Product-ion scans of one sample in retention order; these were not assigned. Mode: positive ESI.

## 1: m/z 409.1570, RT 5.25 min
mz: 105.069,129.071,141.069,159.079,161.060,173.060,189.055,207.064,213.052,225.056
I(rel): 388,379,407,499,876,411,999,762,394,426

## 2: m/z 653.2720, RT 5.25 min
mz: 346.130,577.204,586.183,595.222,596.219,607.261,614.146,637.228,638.228,653.267
I(rel): 21,30,11,25,16,12,13,67,20,999

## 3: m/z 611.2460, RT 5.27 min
mz: 325.144,343.155,353.138,377.143,385.164,395.152,408.155,449.199,467.208,491.210
I(rel): 466,518,496,571,759,587,477,626,999,470

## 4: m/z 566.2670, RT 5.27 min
mz: 491.206,507.201,508.206,525.191,525.224,544.218,549.217,549.285,549.315,551.229
I(rel): 244,240,402,204,216,232,385,252,266,999

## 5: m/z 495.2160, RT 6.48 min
mz: 107.083,111.041,131.081,137.056,139.071,167.065,191.101,193.082,209.110,237.105
I(rel): 270,302,256,333,413,263,297,250,366,999

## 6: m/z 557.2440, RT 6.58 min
mz: 115.077,239.074,241.091,253.091,265.090,269.085,281.085,283.100,293.088,319.136
I(rel): 845,547,818,579,782,839,999,550,566,682

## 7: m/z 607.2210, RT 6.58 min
mz: 301.137
I(rel): 999

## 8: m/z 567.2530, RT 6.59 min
mz: 393.141,479.217,489.201,490.205,491.214,507.212,508.216,509.223,525.222,526.225
I(rel): 170,275,651,277,265,999,349,205,628,222

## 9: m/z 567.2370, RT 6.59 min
mz: 231.106,379.126,393.141,461.206,471.191,479.217,489.201,490.205,491.214,507.213
I(rel): 450,622,809,643,509,695,999,424,430,641

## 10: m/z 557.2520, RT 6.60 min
mz: 115.077,239.075,241.091,265.089,269.086,277.089,279.105,283.100,293.085,319.138
I(rel): 533,579,999,765,643,645,533,588,750,652

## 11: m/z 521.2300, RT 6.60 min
mz: 503.209,507.204,507.301,521.223
I(rel): 8,10,5,999

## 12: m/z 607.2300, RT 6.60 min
mz: 283.121,496.139,519.204,520.207,521.226,547.199,589.209,590.211,593.201,607.221
I(rel): 13,12,14,8,16,11,10,12,9,999

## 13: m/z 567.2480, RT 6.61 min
mz: 231.106,379.124,393.142,443.195,461.203,471.188,479.214,489.199,491.214,507.211
I(rel): 486,534,488,460,680,416,605,999,579,679

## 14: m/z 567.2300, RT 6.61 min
mz: 231.105,271.064,297.082,309.084,323.100,351.097,351.130,365.142,379.126,401.148
I(rel): 999,751,675,616,601,589,822,668,822,631

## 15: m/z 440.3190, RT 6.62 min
mz: 152.074,170.084,196.064,214.075,215.078,360.260,378.271,404.251,422.261,423.264
I(rel): 91,145,161,999,130,45,84,137,623,159

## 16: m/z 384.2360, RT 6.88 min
mz: 108.046,112.041,138.055,140.035,148.040,156.067,158.046,184.061,196.098,211.078
I(rel): 343,999,330,903,538,785,385,559,422,552

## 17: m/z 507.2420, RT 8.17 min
mz: 335.129,392.161,393.170,394.175,431.185,433.165,449.197,489.228,490.232,507.240
I(rel): 313,428,999,269,310,264,600,605,220,408

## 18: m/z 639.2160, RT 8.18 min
mz: 519.192,537.202,561.202,562.203,579.211,580.214,581.218,621.220
I(rel): 44,41,175,55,999,397,97,99

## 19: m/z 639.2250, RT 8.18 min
mz: 501.182,519.192,537.202,551.217,561.201,562.205,579.212,580.215,597.222,639.232
I(rel): 148,340,338,154,354,135,792,295,174,999

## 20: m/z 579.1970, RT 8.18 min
mz: 237.109,259.092,263.196,283.114,391.148,405.127,473.189,491.199,505.215,519.194
I(rel): 699,568,999,545,625,523,528,583,473,448

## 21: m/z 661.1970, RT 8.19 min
mz: 137.056,403.146,463.168,485.189,487.204,513.179,545.210,573.204,575.218,577.237
I(rel): 183,412,418,278,204,206,305,589,315,999

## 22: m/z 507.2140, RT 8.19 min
mz: 238.119,256.128,395.146,396.152,489.222,489.280,490.227,491.195,492.203,493.216
I(rel): 698,999,357,271,929,381,257,998,309,441

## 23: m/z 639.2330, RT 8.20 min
mz: 501.182,519.191,537.200,551.217,561.202,562.204,579.211,580.214,597.220,639.230
I(rel): 118,301,280,134,309,111,700,227,158,999

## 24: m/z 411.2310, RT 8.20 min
mz: 105.069,129.069,131.084,133.064,145.064,147.044,153.054,161.058,173.059,189.054
I(rel): 521,550,410,451,748,421,430,999,459,957

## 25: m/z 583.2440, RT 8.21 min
mz: 391.149,409.161,469.184,477.224,487.206,495.232,505.216,506.221,523.227,583.248
I(rel): 376,228,267,344,332,360,556,222,600,999

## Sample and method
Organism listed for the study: Fungi
Acquired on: Xevo G2-S QTof
Medium: solid medium
Method: Xevo G2-S QTof, reverse phase C18, ESI positive
Extract: ethyl acetate (100%), C18 solid phase extraction
Material: fungal culture extract
Project: Fungi from Brazilian Amazon
Repository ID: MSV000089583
